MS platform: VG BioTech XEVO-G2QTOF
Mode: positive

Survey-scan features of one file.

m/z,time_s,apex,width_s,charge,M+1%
155.968,770,3.4e2,1,-,-
108.962,770,6.0e2,4,-,-
258.889,770,3.6e2,1,-,-
114.017,770,5.0e2,1,-,-
140.951,770,4.2e2,4,-,-
180.003,770,3.8e2,2,-,-
300.894,771,7.6e2,3,-,-
146.983,771,4.6e2,2,-,-
127.971,771,4.3e2,2,-,-
160.985,771,3.4e2,1,-,-
110.008,771,4.6e2,1,-,-
153.983,771,6.3e2,5,-,-
108.025,771,3.9e2,1,-,-
138.998,771,4.0e2,1,-,-
167.996,771,5.7e2,1,-,-
197.996,771,4.2e2,1,-,-
271.894,772,4.1e2,1,-,-
172.956,772,4.9e2,2,-,-
127.966,772,3.7e2,1,-,-
185.991,772,3.4e2,3,-,-
160.965,772,4.0e2,1,-,-
146.985,772,3.7e2,1,-,-
155.992,772,4.3e2,1,-,-
167.999,772,4.9e2,1,-,-
140.962,772,4.0e2,1,-,-
145.985,772,3.6e2,2,-,-
131.532,772,3.4e2,1,-,-
171.150,773,4.3e2,1,-,-
301.890,773,3.5e2,1,-,-
287.890,773,5.5e2,2,-,-
148.973,773,3.7e2,1,-,-
167.998,773,3.5e2,3,-,-
206.434,773,3.4e2,1,-,-
102.014,773,3.4e2,1,-,-
270.885,773,5.2e2,2,-,-
188.962,773,3.3e2,1,-,-
90.010,773,5.6e2,1,-,-
180.990,773,7.2e2,4,-,-
300.898,773,6.4e2,2,-,-
146.974,773,5.2e2,3,-,-
